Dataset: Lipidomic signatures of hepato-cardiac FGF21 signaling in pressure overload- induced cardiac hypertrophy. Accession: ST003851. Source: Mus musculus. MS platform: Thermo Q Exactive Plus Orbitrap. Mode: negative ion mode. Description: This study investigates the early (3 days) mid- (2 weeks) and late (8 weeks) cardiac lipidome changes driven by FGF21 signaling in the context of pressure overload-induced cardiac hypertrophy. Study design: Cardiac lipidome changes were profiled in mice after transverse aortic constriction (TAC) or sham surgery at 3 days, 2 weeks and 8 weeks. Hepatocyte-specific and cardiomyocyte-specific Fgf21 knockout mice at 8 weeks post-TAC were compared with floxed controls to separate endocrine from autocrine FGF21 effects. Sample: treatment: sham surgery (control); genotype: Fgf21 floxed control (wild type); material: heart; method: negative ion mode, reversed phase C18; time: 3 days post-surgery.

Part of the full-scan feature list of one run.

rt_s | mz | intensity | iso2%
425 | 535.022 | 8.1e4 | -
425 | 337.030 | 7.2e4 | -
425 | 307.002 | 6.8e4 | -
425 | 423.008 | 6.7e4 | -
426 | 353.025 | 9.1e4 | -
426 | 587.035 | 8.1e4 | -
426 | 248.999 | 8.0e4 | -
426 | 671.036 | 6.9e4 | -
427 | 591.048 | 1.0e5 | -
427 | 192.928 | 8.7e4 | -
427 | 515.015 | 7.7e4 | -
428 | 200.858 | 2.0e5 | -
428 | 856.512 | 1.5e5 | -
428 | 623.054 | 9.1e4 | -
428 | 212.997 | 9.0e4 | -
428 | 389.006 | 7.1e4 | -
428 | 894.542 | 6.5e4 | -
428 | 936.455 | 2.4e5 | -
428 | 887.459 | 1.7e5 | -
428 | 866.584 | 1.5e5 | -
428 | 643.040 | 1.1e5 | -
429 | 845.449 | 1.9e5 | -
429 | 744.564 | 1.3e5 | -
429 | 529.031 | 9.8e4 | -
429 | 611.034 | 9.3e4 | -
429 | 593.044 | 1.3e5 | -
429 | 579.028 | 1.0e5 | -
429 | 521.045 | 7.3e4 | -
430 | 775.549 | 2.3e5 | -
430 | 545.026 | 1.2e5 | -
430 | 333.018 | 1.0e5 | -
430 | 485.025 | 9.8e4 | -
430 | 331.023 | 9.8e4 | -
430 | 541.050 | 9.7e4 | -
430 | 557.026 | 9.1e4 | -
430 | 505.032 | 7.2e4 | -
431 | 215.009 | 2.8e5 | -
431 | 742.517 | 1.2e5 | -
431 | 202.996 | 9.8e4 | -
431 | 565.012 | 8.0e4 | -
431 | 409.014 | 6.6e4 | -
432 | 887.558 | 8.7e4 | -
432 | 868.535 | 1.7e5 | -
432 | 403.022 | 1.1e5 | -
432 | 511.040 | 9.5e4 | -
432 | 525.056 | 7.9e4 | -
433 | 751.531 | 1.5e5 | -
433 | 285.001 | 8.7e4 | -
433 | 180.991 | 8.4e4 | -
433 | 832.552 | 7.1e4 | -
434 | 743.529 | 1.2e5 | -
434 | 601.031 | 1.0e5 | -
434 | 515.036 | 8.3e4 | -
434 | 619.041 | 6.8e4 | -
434 | 725.044 | 6.8e4 | -
434 | 983.496 | 1.2e5 | -
434 | 643.041 | 8.7e4 | -
434 | 515.052 | 7.8e4 | -
434 | 391.227 | 7.2e4 | -
435 | 948.543 | 2.1e5 | -
435 | 813.539 | 1.0e5 | -
435 | 599.035 | 9.7e4 | -
435 | 587.036 | 7.5e4 | -
435 | 597.056 | 7.4e4 | -
435 | 190.993 | 7.1e4 | -
435 | 207.004 | 6.7e4 | -
436 | 469.030 | 1.1e5 | -
436 | 559.041 | 8.8e4 | -
436 | 315.008 | 8.6e4 | -
436 | 591.048 | 8.5e4 | -
436 | 982.498 | 8.0e4 | -
436 | 902.554 | 7.8e4 | -
436 | 509.044 | 7.4e4 | -
436 | 681.038 | 6.7e4 | -
436 | 195.006 | 6.7e4 | -
437 | 951.491 | 2.0e5 | -
437 | 916.539 | 1.9e5 | -
437 | 383.016 | 1.2e5 | -
437 | 427.021 | 8.8e4 | -
437 | 389.006 | 7.7e4 | -
437 | 499.004 | 7.5e4 | -
437 | 317.007 | 7.2e4 | -
437 | 215.013 | 7.0e4 | -
437 | 531.027 | 6.9e4 | -
437 | 605.045 | 6.7e4 | -
437 | 471.009 | 6.5e4 | -
437 | 950.492 | 1.5e5 | -
437 | 159.893 | 1.4e5 | -
437 | 529.031 | 1.1e5 | -
437 | 369.000 | 1.1e5 | -
437 | 870.548 | 1.1e5 | -
437 | 214.993 | 9.9e4 | -
437 | 230.988 | 9.6e4 | -
437 | 443.016 | 9.1e4 | -
437 | 637.033 | 8.0e4 | -
437 | 367.021 | 7.9e4 | -
437 | 633.037 | 7.4e4 | -
437 | 336.993 | 7.3e4 | -
437 | 358.996 | 7.1e4 | -
437 | 219.004 | 7.0e4 | -
437 | 595.023 | 6.6e4 | -
437 | 228.991 | 6.6e4 | -
437 | 335.014 | 6.5e4 | -
438 | 487.021 | 1.2e5 | -
438 | 212.997 | 1.0e5 | -
438 | 565.049 | 8.7e4 | -
438 | 284.997 | 7.6e4 | -
438 | 639.065 | 7.2e4 | -
438 | 527.015 | 6.6e4 | -
439 | 766.540 | 1.3e5 | -
439 | 265.011 | 9.3e4 | -
439 | 581.024 | 8.7e4 | -
439 | 204.989 | 7.2e4 | -
439 | 397.012 | 7.2e4 | -
439 | 513.036 | 7.1e4 | -
440 | 188.997 | 1.4e5 | -
440 | 405.017 | 1.2e5 | -
440 | 688.493 | 1.2e5 | -
440 | 202.993 | 1.2e5 | -
440 | 152.996 | 1.1e5 | -
440 | 180.988 | 9.8e4 | -
440 | 202.939 | 9.5e4 | -
440 | 433.049 | 8.5e4 | -
440 | 483.046 | 8.0e4 | -
440 | 435.028 | 7.4e4 | -
440 | 365.005 | 7.1e4 | -
440 | 187.977 | 7.0e4 | -
440 | 657.056 | 6.6e4 | -
441 | 341.004 | 1.3e5 | -
441 | 479.034 | 1.1e5 | -
441 | 229.009 | 9.3e4 | -
441 | 173.925 | 7.6e4 | -
441 | 481.030 | 6.8e4 | -
441 | 567.028 | 6.7e4 | -
441 | 340.860 | 6.6e4 | -
441 | 307.002 | 6.5e4 | -
441 | 319.039 | 6.5e4 | -
441 | 241.010 | 1.5e5 | -
441 | 250.995 | 1.3e5 | -
441 | 365.025 | 1.0e5 | -
441 | 206.988 | 9.7e4 | -
441 | 399.010 | 9.1e4 | -
441 | 276.992 | 7.8e4 | -
441 | 589.032 | 7.6e4 | -
441 | 268.986 | 6.7e4 | -
441 | 194.923 | 6.5e4 | -
442 | 696.498 | 1.6e5 | -
442 | 708.499 | 1.3e5 | -
442 | 353.005 | 1.1e5 | -
442 | 281.006 | 9.6e4 | -
442 | 391.002 | 8.2e4 | -
442 | 230.988 | 7.7e4 | -
442 | 875.565 | 7.6e4 | -
442 | 411.010 | 7.5e4 | -
442 | 264.991 | 7.5e4 | -
442 | 431.033 | 6.6e4 | -
442 | 573.038 | 6.5e4 | -
443 | 308.998 | 9.7e4 | -
443 | 519.027 | 8.8e4 | -
443 | 551.034 | 8.7e4 | -
443 | 742.522 | 8.5e4 | -
443 | 205.009 | 7.9e4 | -
443 | 267.006 | 7.8e4 | -
443 | 245.004 | 7.2e4 | -
443 | 549.038 | 6.6e4 | -
443 | 350.989 | 6.6e4 | -
444 | 423.008 | 1.1e5 | -
444 | 489.038 | 6.6e4 | -
444 | 277.011 | 6.5e4 | -
444 | 948.471 | 2.3e5 | 25
444 | 357.000 | 1.0e5 | -
444 | 176.997 | 9.6e4 | -
444 | 475.022 | 7.7e4 | -
444 | 509.024 | 6.8e4 | -
445 | 976.508 | 8.7e4 | -
445 | 593.026 | 6.6e4 | -
445 | 461.044 | 6.5e4 | -
445 | 838.552 | 1.2e5 | -
445 | 160.891 | 9.9e4 | -
445 | 497.025 | 9.7e4 | -
445 | 561.037 | 9.2e4 | -
445 | 505.012 | 8.7e4 | -
445 | 183.006 | 8.2e4 | -
445 | 607.059 | 7.8e4 | -
445 | 201.940 | 7.7e4 | -
445 | 825.550 | 7.6e4 | -
445 | 198.941 | 6.8e4 | -
445 | 363.010 | 6.7e4 | -
446 | 977.507 | 1.7e5 | -
446 | 768.556 | 1.3e5 | -
446 | 777.549 | 1.1e5 | -
446 | 209.004 | 1.0e5 | -
446 | 419.033 | 8.8e4 | -
446 | 463.023 | 8.4e4 | -
446 | 449.024 | 8.2e4 | -
446 | 563.034 | 8.1e4 | -
447 | 171.006 | 8.5e4 | -
447 | 1013.508 | 7.7e4 | -
447 | 317.007 | 6.9e4 | -
447 | 822.567 | 1.7e5 | -
